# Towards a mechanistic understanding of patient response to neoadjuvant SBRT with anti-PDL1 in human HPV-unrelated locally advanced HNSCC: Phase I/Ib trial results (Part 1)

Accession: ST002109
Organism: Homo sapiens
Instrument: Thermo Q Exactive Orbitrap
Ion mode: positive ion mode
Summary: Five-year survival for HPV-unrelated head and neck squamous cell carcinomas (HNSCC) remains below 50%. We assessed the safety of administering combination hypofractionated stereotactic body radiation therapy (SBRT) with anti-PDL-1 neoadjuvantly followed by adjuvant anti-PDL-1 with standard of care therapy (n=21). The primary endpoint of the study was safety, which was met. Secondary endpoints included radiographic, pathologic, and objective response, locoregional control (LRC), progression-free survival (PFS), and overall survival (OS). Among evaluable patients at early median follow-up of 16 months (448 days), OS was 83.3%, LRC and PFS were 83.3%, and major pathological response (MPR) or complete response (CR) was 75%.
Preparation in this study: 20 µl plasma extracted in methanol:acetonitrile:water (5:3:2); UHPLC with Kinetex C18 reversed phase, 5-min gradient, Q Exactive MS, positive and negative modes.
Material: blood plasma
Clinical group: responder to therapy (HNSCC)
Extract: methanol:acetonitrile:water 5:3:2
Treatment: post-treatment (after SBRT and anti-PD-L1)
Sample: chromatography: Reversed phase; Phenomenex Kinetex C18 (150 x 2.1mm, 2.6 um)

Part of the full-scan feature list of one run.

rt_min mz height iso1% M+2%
1.90 269.099 1.1e5 - -
1.90 85.068 1.1e5 - -
1.90 239.127 1.0e5 - -
1.90 548.233 8.8e4 - -
1.90 353.135 7.7e4 - -
1.90 301.164 7.5e4 - -
1.90 98.512 7.0e4 - -
1.90 207.159 6.8e4 - -
1.90 173.078 5.6e4 - -
1.90 327.216 3.3e5 - -
1.90 313.162 3.3e5 - -
1.90 345.227 3.1e5 14 -
1.90 131.533 2.8e5 - -
1.90 112.018 2.4e5 - -
1.90 115.087 1.9e5 - -
1.90 247.154 1.7e5 - -
1.90 299.181 1.7e5 - -
1.90 304.175 1.6e5 - -
1.90 161.096 1.4e5 - -
1.90 585.270 1.4e5 - -
1.90 139.112 1.2e5 - -
1.90 343.787 1.2e5 - -
1.90 107.071 1.2e5 - -
1.90 287.148 1.2e5 - -
1.90 89.060 1.1e5 - -
1.90 582.207 1.1e5 - -
1.90 358.258 9.9e4 - -
1.90 102.536 9.8e4 - -
1.90 390.284 9.7e4 - -
1.90 264.180 9.7e4 - -
1.90 322.186 7.9e4 - -
1.90 656.225 6.8e4 - -
1.90 264.144 6.6e4 - -
1.90 508.188 6.0e4 - -
1.90 157.122 5.8e4 - -
1.90 181.014 5.6e4 - -
1.90 176.070 5.4e4 - -
1.90 230.175 4.8e4 - -
1.91 308.206 2.3e5 - -
1.91 83.041 1.4e5 - -
1.91 132.531 1.4e5 - -
1.91 111.519 1.2e5 - -
1.91 95.061 1.2e5 - -
1.91 382.271 1.1e5 - -
1.91 164.067 1.0e5 - -
1.91 109.023 9.9e4 - -
1.91 482.360 9.5e4 - -
1.91 332.206 9.1e4 - -
1.91 246.170 8.2e4 - -
1.91 211.133 8.1e4 - -
1.91 212.164 7.6e4 - -
1.91 500.276 7.6e4 - -
1.91 240.180 6.7e4 - -
1.91 125.071 6.0e4 - -
1.91 211.169 5.9e4 - -
1.91 88.113 5.3e4 - -
1.91 593.156 4.3e4 - -
1.91 447.117 4.0e4 - -
1.91 305.159 1.1e5 - -
1.91 223.988 1.0e5 - -
1.91 149.060 7.3e4 - -
1.91 346.009 6.0e4 - -
1.91 247.133 5.3e4 - -
1.91 83.076 5.1e4 - -
1.91 141.983 4.9e4 - -
1.91 213.185 4.7e4 - -
1.92 363.219 3.7e5 12 -
1.92 429.152 3.2e5 - -
1.92 316.248 2.7e5 - -
1.92 142.123 2.7e5 - -
1.92 785.649 2.0e5 - -
1.92 328.248 1.9e5 - -
1.92 878.498 1.7e5 50 -
1.92 412.290 1.7e5 - -
1.92 345.180 1.5e5 - -
1.92 219.159 1.4e5 - -
1.92 500.342 1.2e5 - -
1.92 155.047 1.2e5 - -
1.92 83.082 1.2e5 - -
1.92 111.117 1.2e5 - -
1.92 225.159 1.1e5 - -
1.92 504.308 1.0e5 - -
1.92 121.101 9.3e4 - -
1.92 267.135 8.0e4 - -
1.92 134.060 7.5e4 - -
1.92 199.180 7.3e4 - -
1.92 368.264 7.2e4 - -
1.92 325.164 6.7e4 - -
1.92 588.394 6.7e4 - -
1.92 187.134 5.9e4 - -
1.92 205.086 5.3e4 - -
1.92 253.143 5.2e4 - -
1.92 151.061 5.1e4 - -
1.92 281.138 4.9e4 - -
1.92 140.071 4.9e4 - -
1.92 241.143 4.5e4 - -
1.92 255.159 4.4e4 - -
1.92 456.316 1.5e5 - -
1.92 223.133 1.3e5 - -
1.92 743.345 1.1e5 46 -
1.92 738.389 6.1e4 - -
1.93 155.106 2.8e5 - -
1.93 220.583 1.3e5 - -
1.93 415.104 1.1e5 - -
1.93 242.175 7.3e4 - -
1.93 85.061 6.1e4 - -
1.93 165.091 3.5e4 - -
1.93 129.127 2.1e5 - -
1.93 238.091 1.4e5 - -
1.93 171.076 1.0e5 - -
1.93 856.517 1.0e5 - -
1.93 243.159 5.8e4 - -
1.93 113.035 5.3e4 - -
1.93 340.248 5.2e4 - -
1.93 269.201 4.2e4 - -
1.94 89.069 5.0e4 - -
1.95 775.603 3.5e5 - -
1.95 675.543 3.1e5 45 -
1.95 319.153 3.1e5 23 -
1.95 381.167 2.6e5 20 -
1.95 337.164 2.5e5 20 -
1.95 689.558 2.5e5 40 -
1.95 811.666 1.8e5 58 -
1.95 426.224 1.7e5 - -
1.95 137.096 1.6e5 - -
1.95 125.000 1.6e5 - -
1.95 502.292 1.5e5 - -
1.95 179.143 1.1e5 - -
1.95 510.355 1.0e5 - -
1.95 364.193 9.8e4 - -
1.95 377.156 8.4e4 - -
1.95 400.144 7.8e4 - -
1.95 790.558 7.5e4 - -
1.95 570.354 7.3e4 - -
1.95 199.133 6.9e4 - -
1.95 478.330 6.8e4 - -
1.95 213.142 6.4e4 - -
1.95 801.618 6.3e4 - -
1.95 731.601 4.8e4 - -
1.95 200.164 4.8e4 - -
1.95 131.053 4.7e4 - -
1.95 456.331 4.4e4 - -
1.95 251.127 4.0e4 - -
1.95 118.032 3.7e4 - -
1.95 111.046 3.1e4 - -
1.95 226.180 3.4e5 14 -
1.95 171.149 2.9e5 - -
1.95 457.183 2.7e5 26 -
1.95 756.552 2.7e5 42 -
1.95 732.552 2.6e5 47 -
1.95 536.270 2.5e5 33 -
1.95 468.308 2.3e5 30 -
1.95 729.589 2.3e5 - -
1.95 244.190 2.2e5 - -
1.95 813.682 1.6e5 52 -
1.95 781.555 1.6e5 - -
1.95 390.147 1.4e5 - -
1.95 480.308 1.2e5 - -
1.95 759.635 1.1e5 - -
1.95 235.133 1.0e5 - -
1.95 558.384 1.0e5 - -
1.95 226.216 1.0e5 - -
1.95 514.358 9.6e4 - -
1.95 255.206 8.8e4 - -
1.95 744.553 8.4e4 - -
1.95 541.225 8.2e4 - -
1.95 602.410 7.5e4 - -
1.95 347.206 7.4e4 - -
1.95 746.567 7.0e4 - -
1.95 171.138 7.0e4 - -
1.95 519.243 7.0e4 - -
1.95 706.537 6.7e4 - -
1.95 794.604 6.1e4 - -
1.95 787.663 5.5e4 - -
1.95 403.149 5.4e4 - -
1.95 211.096 5.2e4 - -
1.95 257.226 5.0e4 - -
1.95 537.149 4.8e4 - -
1.95 392.227 4.6e4 - -
1.95 466.264 4.0e4 - -
1.96 144.982 2.7e5 - -
1.96 105.043 1.3e5 - -
1.96 102.055 1.1e5 - -
1.96 146.980 1.1e5 - -
1.96 508.340 7.0e4 - -
1.96 265.143 5.9e4 - -
1.96 153.127 5.7e4 - -
1.96 177.148 4.7e4 - -
1.96 329.195 4.7e4 - -
1.96 158.154 4.2e4 - -
1.96 141.127 3.9e4 - -
1.96 112.050 3.2e4 - -
1.96 88.040 3.0e4 - -
1.96 292.175 1.2e5 - -
1.96 223.096 7.3e4 - -
1.96 297.131 6.5e4 - -
1.96 225.148 3.7e4 - -
1.96 119.086 3.6e4 - -
1.96 223.144 3.0e4 - -
1.96 151.061 2.9e4 - -
1.97 275.148 3.5e5 16 -
1.97 257.174 3.3e5 14 -
1.97 256.190 1.4e5 - -
1.97 264.268 1.3e5 - -
1.97 177.091 1.3e5 - -
1.97 193.122 1.3e5 - -
1.97 470.332 1.1e5 - -
1.97 426.305 1.0e5 - -
1.97 730.592 1.0e5 - -
1.97 302.214 9.1e4 - -
1.97 352.291 8.0e4 - -
1.97 154.123 7.9e4 - -
1.97 257.138 7.2e4 - -
1.97 835.602 7.1e4 - -
1.97 297.167 7.1e4 - -
1.97 181.086 6.8e4 - -
1.97 343.267 6.5e4 - -
1.97 566.321 6.2e4 - -
1.97 345.190 6.2e4 - -
1.97 594.311 5.9e4 - -
1.97 915.561 5.8e4 - -
1.97 320.206 5.7e4 - -
1.97 227.200 5.7e4 - -
1.97 936.540 4.9e4 - -
1.97 144.138 4.8e4 - -
1.97 366.264 4.4e4 - -
1.97 745.556 3.6e4 - -
1.97 299.258 3.0e4 - -
1.98 205.122 6.2e4 - -
1.98 746.604 4.1e4 - -
1.98 342.263 1.2e5 - -
1.98 209.153 4.7e4 - -
1.98 494.296 4.2e4 - -
1.98 725.556 4.0e4 - -
1.98 183.149 3.9e4 - -
1.98 213.147 3.8e4 - -
1.98 157.050 3.5e4 - -
1.98 237.872 2.8e4 - -
1.98 450.268 2.2e4 - -
1.98 190.050 2.1e4 - -
1.99 546.353 2.2e5 36 -
1.99 914.558 7.2e4 - -
1.99 227.164 5.6e4 - -
1.99 356.279 4.8e4 - -
1.99 529.264 4.1e4 - -
2.00 322.186 5.5e4 - -
2.00 203.091 4.3e4 - -
2.00 343.285 2.9e5 - -
2.00 230.248 1.6e5 - -
2.00 156.138 1.6e5 - -
2.00 368.279 1.5e5 21 -
2.00 834.599 1.4e5 - -
2.00 240.232 1.4e5 - -
2.00 789.614 1.3e5 - -
2.00 353.229 1.3e5 - -
2.00 83.041 9.1e4 - -
2.00 277.128 8.5e4 - -
2.00 344.279 7.7e4 - -
2.00 730.538 6.4e4 54 -
2.00 214.180 6.2e4 - -
2.00 348.274 5.9e4 - -
2.00 528.374 5.7e4 - -
2.00 197.165 5.4e4 - -
2.00 484.348 5.1e4 - -
2.00 277.216 4.8e4 - -
2.00 796.582 4.7e4 59 -
2.00 768.586 4.6e4 52 -
2.00 572.399 4.4e4 - -
2.00 185.117 4.1e4 - -
2.00 249.148 3.5e4 - -
2.00 290.268 3.3e4 - -
2.00 207.138 3.1e4 - -
2.00 200.237 3.1e4 - -
2.00 309.205 3.0e4 - -
2.00 795.607 2.9e4 - -
2.00 281.247 2.8e4 - -
2.00 813.618 2.7e4 - -
2.01 780.552 3.3e5 - -
2.01 749.587 2.5e5 26 -
2.01 766.573 1.2e5 48 -
2.01 800.614 1.2e5 - -
2.01 181.122 1.1e5 - -
2.01 776.607 9.0e4 23 -
2.01 770.566 6.1e4 - -
2.01 420.258 5.5e4 - -
2.01 85.077 5.3e4 - -
2.01 376.305 5.2e4 - -
2.01 342.277 5.1e4 - -
2.01 327.216 5.0e4 - -
2.01 329.270 4.8e4 - -
2.01 270.206 4.2e4 - -
2.01 660.452 3.0e4 - -
2.01 412.305 2.8e4 - -
2.01 111.117 2.7e4 - -
2.01 338.341 2.7e4 - -
2.01 149.071 2.6e4 - -
2.01 483.363 2.5e4 - -
2.01 98.061 2.4e4 - -
2.01 114.063 2.2e4 - -
2.01 942.589 4.3e4 - -
2.01 673.526 2.7e4 - -
2.02 809.587 3.1e5 53 -
2.02 429.248 3.0e5 30 -
2.02 485.214 5.2e4 - -
2.02 792.589 5.1e4 - -
2.02 616.427 4.8e4 - -
2.02 163.075 4.5e4 - -
2.02 772.583 4.4e4 - -
2.02 440.322 4.1e4 - -
2.02 245.138 3.3e4 - -
2.02 219.138 2.8e4 - -
2.02 622.342 3.0e5 30 9
2.02 454.292 2.2e5 18 -
2.02 569.256 2.0e5 33 -
2.02 526.293 1.4e5 39 -
2.02 163.112 1.3e5 - -
2.02 254.247 1.1e5 25 -
2.02 121.065 8.3e4 - -
2.02 534.295 7.7e4 - -
2.02 587.306 6.8e4 32 -
2.02 228.269 5.9e4 - -
2.02 832.583 4.3e4 - -
2.02 747.572 3.0e4 - -
2.02 605.316 3.0e4 - -
2.02 572.371 2.8e4 - -
2.02 193.159 2.8e4 - -
2.02 191.107 2.8e4 - -
2.02 836.608 2.4e4 - -
2.02 522.326 2.1e4 - -
2.02 111.081 2.1e4 - -
2.02 229.180 2.1e4 - -
2.02 120.081 2.1e4 - -
2.02 124.076 1.6e4 - -
2.03 136.022 3.0e4 - -
2.04 597.287 3.7e5 - -
2.04 228.196 3.7e5 - -
2.04 620.363 1.7e5 30 -
2.04 140.082 1.3e5 - -
2.04 264.090 1.2e5 - -
2.04 225.060 1.1e5 - -
2.04 370.295 1.1e5 - -
2.04 403.233 1.0e5 - -
2.04 557.295 5.2e4 - -
2.04 224.067 5.1e4 - -
2.04 750.390 4.8e4 - -
2.04 613.261 4.8e4 - -
2.04 394.295 4.5e4 - -
2.04 628.301 2.8e4 - -
2.04 136.076 2.7e4 - -
2.04 240.180 2.4e4 - -
2.04 772.619 2.0e4 - -
2.04 354.233 2.0e4 - -
2.04 802.622 2.0e4 - -
2.04 225.185 2.0e4 - -
2.04 368.425 1.6e4 - -
2.04 796.524 1.4e4 - -
2.05 191.164 3.6e4 - -
2.05 241.104 1.4e4 - -
2.05 586.415 8.7e3 - -
2.05 232.154 3.4e5 9 -
2.05 279.093 2.0e5 23 -
2.05 168.089 1.9e5 - -
2.05 269.258 1.8e5 - -
2.05 224.062 1.3e5 - -
2.05 237.109 9.8e4 - -
2.05 627.298 7.9e4 - -
2.05 217.104 6.7e4 - -
2.05 229.199 5.3e4 - -
2.05 109.065 4.5e4 - -
2.05 256.154 4.0e4 - -
2.05 195.174 3.9e4 - -
2.05 177.164 3.9e4 - -
2.05 478.329 3.5e4 - -
2.05 233.110 3.3e4 - -
2.05 231.138 3.2e4 - -
2.05 83.082 2.9e4 - -
2.05 121.101 2.9e4 - -
2.05 150.128 2.9e4 - -
2.05 129.139 2.3e4 - -
2.05 87.045 2.2e4 - -
2.05 293.211 1.8e4 - -
2.05 773.652 1.7e4 - -
2.05 136.112 1.7e4 - -
2.05 450.321 1.6e4 - -
2.05 744.585 1.5e4 - -
2.05 204.087 1.4e4 - -
2.05 542.389 1.4e4 - -
2.05 132.056 1.1e4 - -
2.06 526.264 3.1e4 - -
2.06 751.392 1.2e4 - -
2.06 130.533 1.2e4 - -
2.06 750.541 1.0e4 - -
2.06 726.559 8.0e3 - -
2.07 598.290 7.7e4 - -
2.07 268.263 6.7e4 19 -
2.07 463.232 3.9e4 - -
2.07 192.138 3.3e4 - -
2.07 396.310 1.8e4 - -
2.07 815.693 1.3e4 - -
2.07 127.112 1.1e4 - -
